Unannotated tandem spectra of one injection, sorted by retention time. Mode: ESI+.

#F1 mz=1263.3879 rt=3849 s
{1200.427, 63}  {1199.551, 9}
{1186.375, 67}  {1185.295, 7}
{1170.450, 12}  {756.488, 9}
{577.428, 9}  {546.468, 9}
{504.062, 41}  {503.160, 57}
{430.011, 77}  {429.111, 92}
{371.220, 18}  {369.142, 12}
{356.011, 47}  {355.058, 100}
{342.232, 9}  {341.078, 67}
{325.972, 18}  {325.041, 9}
{282.108, 21}  {281.019, 66}

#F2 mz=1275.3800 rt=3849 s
{1258.245, 31}  {1257.354, 65}
{1222.204, 100}  {1216.252, 32}
{1215.303, 99}  {1141.608, 41}
{1140.135, 35}  {1135.836, 26}
{1114.928, 75}  {1100.004, 42}
{1012.066, 55}  {985.586, 27}
{983.904, 52}  {968.808, 73}
{952.193, 39}  {935.095, 58}
{916.186, 51}  {862.309, 28}
{804.529, 35}  {695.287, 51}
{644.509, 32}  {461.473, 37}

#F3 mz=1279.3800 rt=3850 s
{1264.821, 32}  {1262.416, 42}
{1261.802, 100}  {1261.170, 37}
{1247.162, 39}  {1221.089, 51}
{1219.200, 78}  {1175.679, 51}
{1174.409, 62}  {1054.358, 25}
{1009.066, 17}  {995.737, 47}
{925.979, 46}  {486.955, 28}
{355.290, 13}  {327.039, 9}
{307.138, 55}

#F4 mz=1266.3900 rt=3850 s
{1249.006, 18}  {1208.128, 22}
{1203.414, 34}  {1189.172, 72}
{1020.123, 17}  {580.370, 26}
{506.971, 16}  {506.091, 27}
{505.217, 37}  {503.149, 31}
{447.143, 33}  {446.223, 19}
{433.034, 15}  {432.174, 16}
{431.111, 30}  {430.222, 64}
{429.027, 100}  {357.122, 59}
{356.114, 36}  {355.111, 63}
{341.047, 24}  {326.956, 30}

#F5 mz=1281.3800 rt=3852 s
{1265.080, 66}  {1263.992, 100}
{1240.259, 68}  {1235.801, 55}
{1223.641, 84}  {1221.175, 45}
{1207.665, 39}  {1193.485, 69}
{1189.560, 83}  {985.206, 75}
{982.949, 26}  {978.080, 9}
{870.747, 60}  {729.688, 44}
{523.004, 24}

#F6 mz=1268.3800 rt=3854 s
{1233.399, 23}  {1223.295, 26}
{1208.082, 55}  {1205.371, 44}
{1191.420, 51}  {1190.224, 54}
{1179.897, 47}  {982.547, 28}
{851.708, 29}  {507.185, 27}
{449.168, 26}  {431.124, 100}
{430.119, 56}  {429.188, 31}
{358.099, 32}  {357.129, 43}
{345.111, 25}  {343.159, 37}
{326.042, 23}  {301.023, 29}
{283.085, 26}  {267.070, 31}

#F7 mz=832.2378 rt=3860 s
{429.089, 6}  {418.996, 5}
{415.037, 22}  {400.985, 9}
{359.028, 24}  {355.070, 100}
{344.976, 10}  {341.018, 17}
{299.062, 43}  {285.010, 25}
{281.051, 35}  {266.999, 5}
{239.095, 19}  {225.043, 18}
{221.084, 41}  {184.073, 9}
{167.055, 6}  {149.045, 32}

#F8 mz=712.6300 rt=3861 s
{695.681, 14}  {694.626, 18}
{625.562, 100}  {607.660, 19}
{603.578, 16}  {597.581, 97}
{579.623, 13}  {578.632, 8}
{575.610, 21}  {459.484, 10}
{457.342, 59}  {438.423, 8}
{437.341, 9}  {433.371, 25}
{431.337, 88}  {426.468, 48}
{425.467, 38}  {413.392, 19}
{412.401, 21}  {411.405, 15}
{410.422, 9}  {409.447, 12}

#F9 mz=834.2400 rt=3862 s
{417.035, 17}  {415.036, 17}
{361.026, 15}  {359.029, 25}
{357.068, 66}  {356.071, 49}
{355.070, 100}  {341.018, 15}
{301.059, 16}  {300.062, 17}
{299.062, 53}  {287.007, 14}
{285.009, 35}  {283.048, 17}
{282.052, 14}  {281.051, 45}
{239.095, 25}  {225.043, 28}
{223.081, 15}  {221.084, 59}
{184.073, 18}  {149.045, 56}

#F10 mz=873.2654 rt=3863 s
{855.950, 42}  {854.935, 72}
{829.619, 67}  {827.947, 32}
{814.663, 53}  {813.734, 100}
{812.747, 32}  {732.673, 17}
{731.513, 19}  {688.650, 10}
{687.745, 15}  {683.302, 8}
{617.365, 9}  {599.632, 50}
{591.660, 18}  {590.589, 9}
{585.698, 12}  {578.411, 15}
{577.630, 10}  {507.402, 12}
{506.323, 12}  {184.181, 36}

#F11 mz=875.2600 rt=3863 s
{857.655, 9}  {832.606, 43}
{831.529, 83}  {816.705, 7}
{815.653, 6}  {752.675, 6}
{751.789, 5}  {734.624, 52}
{733.642, 100}  {601.471, 5}

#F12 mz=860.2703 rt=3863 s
{843.933, 17}  {842.725, 29}
{841.877, 45}  {817.632, 18}
{816.734, 17}  {814.893, 11}
{802.723, 12}  {801.676, 100}
{800.568, 54}  {773.482, 36}
{772.655, 44}  {719.743, 17}
{675.551, 77}  {674.633, 80}
{653.600, 14}  {652.843, 17}
{589.587, 11}  {576.813, 15}
{355.090, 51}  {281.091, 13}
{207.982, 23}  {184.038, 12}

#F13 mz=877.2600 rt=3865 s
{859.751, 17}  {834.701, 6}
{833.680, 26}  {832.630, 10}
{818.523, 10}  {777.663, 6}
{736.709, 100}  {735.610, 71}
{621.522, 4}  {603.518, 5}
{238.120, 5}  {237.068, 9}
{184.079, 7}

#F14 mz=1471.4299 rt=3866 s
{1416.912, 15}  {1415.839, 7}
{1191.677, 5}  {1109.133, 9}
{1065.238, 7}  {899.789, 5}
{896.503, 12}  {895.807, 4}
{875.717, 6}  {874.156, 10}
{873.529, 100}  {869.734, 11}
{855.561, 6}  {854.640, 5}
{849.424, 4}  {847.723, 7}
{839.305, 4}  {599.722, 23}
{495.420, 7}  {430.112, 5}

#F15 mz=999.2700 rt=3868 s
{981.042, 8}  {837.902, 6}
{684.255, 8}  {609.434, 9}
{504.300, 6}  {461.196, 7}
{459.242, 5}  {431.144, 5}
{430.198, 7}  {429.078, 8}
{373.100, 7}  {372.181, 7}
{356.056, 8}  {355.124, 8}
{341.181, 7}  {313.151, 9}
{312.133, 9}  {311.145, 10}
{240.053, 10}  {239.042, 33}
{238.091, 56}  {237.063, 100}

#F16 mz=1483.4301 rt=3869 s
{1465.655, 23}  {1423.474, 16}
{1394.275, 64}  {1382.661, 77}
{1265.292, 36}  {1235.180, 12}
{1209.294, 88}  {1097.090, 50}
{897.596, 100}  {895.770, 30}
{876.671, 70}  {857.461, 67}
{825.769, 49}  {807.604, 90}
{749.705, 39}  {565.705, 49}

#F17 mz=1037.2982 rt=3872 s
{1019.829, 68}  {1018.917, 57}
{1017.866, 73}  {1007.701, 67}
{978.864, 55}  {977.880, 100}
{975.299, 64}  {966.063, 98}
{960.899, 83}  {897.788, 69}
{890.585, 56}  {869.916, 59}
{833.702, 73}  {823.684, 73}
{814.617, 80}  {755.503, 72}
{693.953, 69}  {630.682, 71}
{560.572, 60}  {412.374, 73}
{411.116, 57}  {333.253, 54}

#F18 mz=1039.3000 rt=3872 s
{1023.492, 23}  {1022.005, 70}
{1020.800, 65}  {1004.887, 26}
{996.218, 39}  {993.571, 48}
{989.897, 37}  {981.129, 33}
{958.729, 31}  {953.930, 23}
{950.556, 22}  {938.947, 19}
{903.830, 33}  {868.550, 27}
{835.828, 100}  {809.780, 56}
{757.673, 20}  {753.821, 32}
{640.660, 31}  {601.576, 31}
{461.343, 31}  {387.368, 25}

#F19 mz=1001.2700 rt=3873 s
{240.077, 15}  {239.076, 52}
{238.079, 47}  {237.079, 100}
{225.060, 6}  {224.066, 5}
{223.063, 9}

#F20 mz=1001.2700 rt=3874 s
{983.995, 8}  {983.017, 15}
{969.356, 8}  {937.939, 10}
{839.870, 8}  {838.598, 17}
{684.239, 7}  {432.138, 9}
{431.167, 9}  {373.100, 8}
{372.044, 8}  {358.033, 8}
{357.100, 11}  {356.043, 8}
{355.097, 7}  {313.076, 15}
{312.056, 11}  {311.098, 15}
{240.105, 24}  {238.993, 80}
{237.992, 73}  {237.036, 100}

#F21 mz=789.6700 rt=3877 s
{771.695, 10}  {184.979, 12}
{183.962, 100}

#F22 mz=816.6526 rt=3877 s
{799.799, 6}  {185.026, 12}
{184.048, 100}

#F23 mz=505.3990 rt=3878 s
{496.995, 10}  {489.283, 8}
{488.481, 13}  {487.419, 100}
{469.434, 11}  {460.459, 27}
{459.812, 22}  {448.896, 6}
{447.406, 13}  {446.275, 5}
{445.313, 13}  {443.389, 6}
{418.079, 5}  {417.075, 32}
{403.328, 5}  {343.119, 8}
{283.045, 31}  {282.045, 13}
{281.057, 25}  {222.208, 6}
{221.152, 8}  {179.101, 7}

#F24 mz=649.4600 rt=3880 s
{593.459, 24}  {592.466, 30}
{443.320, 40}  {442.337, 100}
{441.331, 42}  {386.256, 10}
{385.251, 6}  {348.189, 5}
{347.176, 5}

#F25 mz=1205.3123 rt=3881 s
{1189.134, 36}  {1187.733, 73}
{1170.764, 55}  {1162.458, 68}
{1158.142, 43}  {1144.015, 37}
{1118.376, 40}  {1115.055, 32}
{1103.643, 42}  {882.864, 67}
{866.895, 45}  {785.021, 33}
{784.373, 32}  {604.315, 33}
{445.129, 60}  {429.088, 47}
{372.256, 86}  {357.162, 57}
{356.016, 44}  {355.128, 100}
{341.061, 52}  {325.022, 35}

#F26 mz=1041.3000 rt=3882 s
{1023.891, 31}  {1022.935, 54}
{1005.051, 10}  {997.725, 9}
{992.299, 100}  {991.443, 20}
{984.046, 7}  {982.997, 7}
{982.106, 17}  {981.041, 8}
{978.162, 15}  {964.162, 19}
{956.584, 7}  {923.973, 7}
{909.802, 7}  {837.795, 19}
{836.908, 17}  {835.866, 7}
{656.627, 12}  {654.623, 12}
{391.219, 9}  {237.120, 9}

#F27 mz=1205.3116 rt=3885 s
{1187.808, 54}  {1186.970, 37}
{1117.527, 26}  {1106.626, 19}
{1093.098, 14}  {1053.372, 25}
{949.932, 18}  {900.675, 17}
{891.352, 17}  {519.325, 14}
{446.085, 47}  {445.088, 100}
{429.149, 67}  {372.157, 19}
{371.178, 36}  {356.073, 40}
{355.062, 27}  {340.956, 55}
{325.056, 25}  {282.031, 19}
{280.948, 33}  {266.991, 17}

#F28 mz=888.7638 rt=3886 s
{871.819, 24}  {870.913, 16}
{853.778, 19}  {843.796, 87}
{843.144, 10}  {830.646, 9}
{829.598, 100}  {825.807, 14}
{705.657, 12}  {617.553, 13}
{615.612, 16}  {603.601, 9}
{601.567, 45}  {591.563, 26}
{590.524, 11}  {589.504, 68}
{587.491, 46}  {575.613, 28}
{573.651, 9}  {563.501, 18}
{561.490, 10}  {547.576, 8}

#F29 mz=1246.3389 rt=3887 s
{1230.051, 76}  {1220.471, 39}
{1204.153, 100}  {1187.314, 67}
{1170.078, 45}  {1165.962, 43}
{1060.962, 51}  {1059.126, 50}
{1024.181, 38}  {1005.183, 67}
{969.026, 43}  {954.134, 35}
{867.483, 41}  {859.852, 37}
{818.525, 52}  {814.728, 52}
{768.545, 48}  {645.666, 43}
{557.338, 42}  {545.472, 43}
{461.396, 59}  {371.142, 37}

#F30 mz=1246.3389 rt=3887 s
{1229.107, 30}  {1228.086, 100}
{1214.197, 32}  {1210.426, 20}
{1185.964, 14}  {1149.255, 20}
{1123.786, 27}  {1101.070, 14}
{1085.872, 12}  {1058.242, 21}
{1028.746, 12}  {999.855, 22}
{968.166, 11}  {962.635, 12}
{949.214, 16}  {906.527, 12}
{877.751, 14}  {794.948, 20}
{638.352, 21}  {544.347, 12}
{509.347, 14}  {339.088, 13}

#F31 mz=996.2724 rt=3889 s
{607.295, 8}  {533.113, 6}
{519.218, 5}  {503.236, 6}
{459.215, 6}  {445.152, 9}
{429.174, 7}  {385.181, 7}
{371.187, 10}  {355.073, 10}
{341.004, 6}  {311.090, 18}
{281.119, 7}  {237.074, 100}
{207.102, 4}

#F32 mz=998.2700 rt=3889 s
{311.097, 4}  {239.076, 15}
{238.080, 20}  {237.079, 100}
{223.062, 5}

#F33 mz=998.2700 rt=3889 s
{836.732, 6}  {609.285, 7}
{607.255, 6}  {505.105, 5}
{503.189, 5}  {461.112, 5}
{459.023, 5}  {446.185, 5}
{429.158, 6}  {373.074, 7}
{372.104, 6}  {371.237, 6}
{357.196, 7}  {354.965, 6}
{341.103, 5}  {312.283, 6}
{311.159, 18}  {281.090, 6}
{239.004, 22}  {237.984, 25}
{237.000, 100}  {206.977, 8}

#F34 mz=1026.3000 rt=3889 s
{1008.771, 7}  {1007.981, 10}
{977.348, 100}  {976.505, 12}
{755.120, 4}  {237.056, 11}

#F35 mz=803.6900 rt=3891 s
{785.723, 26}  {784.751, 7}
{760.578, 9}  {759.697, 6}
{747.286, 5}  {662.673, 43}
{575.572, 4}  {549.505, 6}
{547.532, 7}  {185.980, 6}
{184.988, 22}  {183.987, 100}

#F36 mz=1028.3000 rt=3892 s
{1011.113, 7}  {1010.292, 11}
{979.235, 100}  {977.781, 7}
{972.635, 15}  {967.960, 6}
{402.309, 6}  {237.092, 7}

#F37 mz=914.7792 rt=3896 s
{897.841, 17}  {896.852, 28}
{895.940, 6}  {881.804, 6}
{879.808, 17}  {869.704, 100}
{859.491, 5}  {856.631, 9}
{855.649, 56}  {854.723, 9}
{851.852, 10}  {731.726, 10}
{617.550, 15}  {616.538, 8}
{615.568, 36}  {613.622, 18}
{601.579, 17}  {599.609, 9}
{589.530, 37}  {587.502, 47}
{575.612, 16}  {573.536, 10}

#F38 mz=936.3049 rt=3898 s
{869.848, 4}  {758.567, 5}
{653.471, 9}  {613.763, 4}
{450.682, 5}  {333.203, 10}
{306.983, 16}  {305.980, 64}
{299.150, 5}  {267.022, 5}
{237.079, 100}  {231.180, 4}
{224.800, 5}  {182.922, 4}
{142.836, 5}  {104.107, 8}

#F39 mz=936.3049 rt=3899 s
{918.766, 14}  {917.641, 11}
{900.665, 4}  {755.138, 4}
{607.092, 8}  {533.066, 5}
{459.155, 5}  {445.120, 7}
{429.120, 6}  {385.114, 5}
{371.144, 11}  {355.038, 9}
{341.001, 7}  {311.026, 14}
{305.902, 11}  {281.003, 6}
{236.984, 100}  {207.030, 6}

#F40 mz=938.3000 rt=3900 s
{921.554, 4}  {920.678, 18}
{919.717, 15}  {879.768, 11}
{850.180, 5}  {683.274, 8}
{655.492, 5}  {535.178, 5}
{534.255, 4}  {461.044, 4}
{387.195, 5}  {373.170, 7}
{371.130, 8}  {357.016, 5}
{355.104, 5}  {313.081, 9}
{312.125, 5}  {311.102, 10}
{306.019, 8}  {238.971, 23}
{238.017, 27}  {236.988, 100}

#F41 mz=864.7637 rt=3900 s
{805.567, 7}  {681.577, 46}
{659.597, 20}  {207.998, 8}
{184.073, 100}  {146.982, 54}

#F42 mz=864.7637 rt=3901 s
{846.902, 9}  {819.812, 8}
{806.563, 7}  {805.626, 100}
{804.962, 5}  {801.760, 19}
{723.736, 6}  {681.600, 17}
{679.716, 6}  {609.591, 6}
{603.557, 4}  {591.525, 9}
{577.549, 25}  {575.619, 17}
{565.440, 5}  {563.514, 9}
{551.513, 6}  {549.541, 10}
{545.490, 6}

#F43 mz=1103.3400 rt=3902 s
{311.099, 5}  {239.076, 19}
{238.079, 36}  {237.079, 100}
{223.063, 7}  {163.060, 5}

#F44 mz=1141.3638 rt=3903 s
{1124.016, 20}  {1122.994, 100}
{1109.163, 21}  {1095.996, 27}
{1081.217, 27}  {1079.066, 26}
{1078.270, 27}  {991.981, 26}
{988.042, 31}  {952.928, 31}
{913.844, 20}  {887.408, 39}
{874.716, 25}  {854.930, 25}
{801.825, 19}  {793.999, 22}
{773.157, 20}  {754.647, 33}
{742.255, 54}  {566.211, 20}
{543.515, 70}  {357.284, 28}

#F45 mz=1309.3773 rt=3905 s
{1275.592, 24}  {1274.668, 21}
{1265.137, 8}  {1262.333, 8}
{1261.413, 100}  {1260.730, 25}
{1259.293, 23}  {1244.857, 4}
{661.718, 4}  {503.221, 12}
{431.046, 17}  {429.954, 5}
{429.163, 9}  {355.936, 12}
{355.007, 19}

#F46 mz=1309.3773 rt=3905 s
{1292.302, 11}  {1277.474, 6}
{1274.333, 23}  {1260.473, 100}
{1250.055, 7}  {1037.297, 8}
{994.727, 6}  {809.797, 10}
{772.577, 12}  {605.435, 6}
{503.111, 12}  {429.229, 5}
{369.026, 8}  {356.208, 5}
{354.932, 16}  {342.067, 4}
{324.895, 5}

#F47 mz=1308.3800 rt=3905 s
{1290.514, 5}  {1289.792, 8}
{1273.370, 39}  {1259.393, 100}
{1258.681, 68}  {1257.486, 20}
{1243.226, 6}  {1234.094, 5}
{1153.136, 8}  {912.240, 8}
{756.513, 7}  {681.034, 5}
{577.181, 5}  {503.040, 10}
{429.132, 34}  {355.137, 32}
{341.052, 12}  {281.030, 18}

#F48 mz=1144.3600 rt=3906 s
{1126.130, 19}  {1114.986, 22}
{1113.562, 14}  {1109.560, 15}
{1099.281, 16}  {1095.489, 46}
{1084.152, 23}  {1067.340, 86}
{1022.986, 23}  {986.697, 30}
{929.279, 19}  {881.670, 19}
{671.569, 24}  {615.599, 19}
{593.103, 14}  {544.356, 26}
{445.049, 18}  {429.195, 37}
{371.082, 44}  {355.146, 100}
{327.167, 14}  {280.996, 18}

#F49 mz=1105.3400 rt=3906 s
{240.077, 13}  {239.076, 52}
{238.079, 47}  {237.079, 100}
{223.064, 6}  {163.060, 6}

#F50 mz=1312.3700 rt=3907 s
{1277.571, 24}  {1263.529, 100}
{1262.817, 92}  {1260.630, 14}
{1247.498, 13}  {1246.540, 6}
{1080.030, 10}  {1024.986, 9}
{593.099, 14}  {577.260, 8}
{503.185, 11}  {447.303, 9}
{429.243, 9}  {355.173, 25}
{281.144, 5}  {269.098, 6}

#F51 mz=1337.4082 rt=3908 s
{1320.692, 23}  {1292.064, 10}
{1275.251, 100}  {1261.545, 14}
{1152.149, 9}  {1053.363, 22}
{1008.968, 10}  {710.580, 9}
{595.045, 11}  {520.513, 14}
{504.062, 38}  {503.115, 70}
{430.063, 42}  {429.146, 52}
{371.309, 11}  {357.020, 9}
{356.115, 25}  {355.046, 68}
{342.088, 22}  {341.134, 13}
{282.046, 25}  {281.076, 14}

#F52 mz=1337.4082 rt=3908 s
{1320.156, 8}  {1319.122, 10}
{1281.088, 18}  {1274.368, 62}
{1260.301, 62}  {1245.262, 11}
{1243.244, 8}  {1051.342, 15}
{1019.320, 10}  {947.248, 9}
{839.811, 11}  {503.155, 35}
{430.185, 30}  {429.085, 87}
{372.016, 11}  {356.147, 32}
{355.019, 100}  {341.028, 28}
{325.945, 9}  {325.020, 21}
{282.049, 24}  {281.015, 15}

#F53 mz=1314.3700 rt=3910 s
{1297.870, 100}  {1295.627, 33}
{1292.836, 23}  {1263.354, 20}
{1238.251, 21}  {1159.877, 23}
{1155.775, 19}  {1106.916, 18}
{789.125, 21}  {639.258, 21}
{573.332, 20}  {441.794, 21}
{395.906, 18}  {371.889, 19}
{340.790, 17}  {299.954, 18}
{285.946, 18}  {188.101, 18}
{174.980, 19}  {159.884, 20}
{114.149, 18}  {92.115, 23}

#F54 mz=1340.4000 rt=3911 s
{1282.517, 24}  {1280.273, 11}
{1277.631, 30}  {1263.475, 42}
{1076.680, 12}  {881.713, 21}
{651.420, 15}  {645.458, 13}
{506.348, 11}  {504.119, 41}
{503.171, 44}  {446.046, 15}
{431.180, 42}  {429.107, 19}
{371.145, 14}  {358.661, 12}
{357.231, 19}  {356.215, 16}
{355.145, 100}  {342.994, 16}
{342.047, 18}  {326.080, 12}

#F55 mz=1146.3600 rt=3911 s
{1129.548, 45}  {1128.055, 81}
{1097.222, 82}  {1070.967, 25}
{1069.452, 100}  {1043.966, 34}
{1003.146, 32}  {967.134, 28}
{816.868, 37}  {799.832, 25}
{578.955, 38}  {519.259, 27}
{505.416, 43}  {493.268, 25}
{446.269, 74}  {445.229, 30}
{429.458, 59}  {371.236, 38}
{356.040, 26}  {355.095, 44}
{267.041, 30}  {265.027, 26}

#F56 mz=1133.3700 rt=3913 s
{1115.902, 10}  {1114.937, 9}
{1103.808, 10}  {1091.335, 6}
{1089.730, 9}  {1084.431, 18}
{1058.386, 13}  {1056.358, 100}
{1055.305, 18}  {1054.058, 9}
{1038.463, 6}  {1015.098, 6}
{1010.163, 6}  {971.677, 5}
{945.003, 7}  {911.842, 5}
{857.396, 7}  {837.960, 7}
{835.709, 5}  {757.404, 5}
{373.050, 5}  {318.871, 6}

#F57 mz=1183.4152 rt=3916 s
{1166.067, 29}  {1165.170, 20}
{1164.175, 22}  {1153.142, 13}
{1151.996, 12}  {1147.989, 12}
{1140.149, 22}  {1124.369, 30}
{1123.022, 10}  {1120.911, 11}
{1094.914, 10}  {1086.049, 11}
{1084.771, 100}  {1083.723, 74}
{1067.021, 24}  {1028.670, 18}
{1019.903, 11}  {896.815, 14}
{873.541, 18}  {825.724, 11}
{824.106, 11}  {775.672, 11}

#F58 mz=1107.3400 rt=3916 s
{1107.337, 86}  {1058.217, 100}

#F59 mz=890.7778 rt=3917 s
{707.597, 4}  {635.461, 6}
{317.208, 21}  {184.073, 100}
{146.982, 23}  {135.118, 4}
{125.000, 7}  {121.100, 5}
{95.085, 4}

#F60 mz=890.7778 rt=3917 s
{890.765, 24}  {873.735, 18}
{872.753, 33}  {855.828, 23}
{845.781, 32}  {831.665, 100}
{827.743, 87}  {809.727, 10}
{749.798, 13}  {707.672, 18}
{637.540, 12}  {635.493, 13}
{619.604, 10}  {617.551, 24}
{603.647, 15}  {591.637, 35}
{590.591, 10}  {589.581, 27}
{577.585, 19}  {576.605, 9}
{575.568, 31}  {547.609, 12}

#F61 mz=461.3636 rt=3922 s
{149.023, 100}  {100.112, 4}

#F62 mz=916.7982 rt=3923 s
{860.371, 10}  {635.468, 4}
{317.209, 5}  {277.217, 5}
{184.073, 100}  {100.112, 7}

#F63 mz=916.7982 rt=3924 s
{899.872, 21}  {898.839, 38}
{881.692, 26}  {871.745, 97}
{870.897, 20}  {857.605, 16}
{853.738, 100}  {851.455, 11}
{637.480, 13}  {635.456, 15}
{619.589, 12}  {617.517, 30}
{615.506, 23}  {614.527, 15}
{603.520, 13}  {601.587, 22}
{599.588, 11}  {591.514, 23}
{589.495, 26}  {577.591, 11}
{575.516, 12}  {573.432, 12}

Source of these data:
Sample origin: Mus musculus
MS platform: LTQ Orbitrap Velos
Preparation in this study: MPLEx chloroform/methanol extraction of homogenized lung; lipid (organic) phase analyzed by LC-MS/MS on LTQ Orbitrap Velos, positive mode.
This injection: time: 2 days; material: lung; method: lipidomics LC-MS/MS positive mode, LTQ Orbitrap Velos
Title: Mouse lung lipidome response to a wild type infectious clone of H7N9 Influenza virus and mutants
Keywords: omics, lipidomics, H7N9
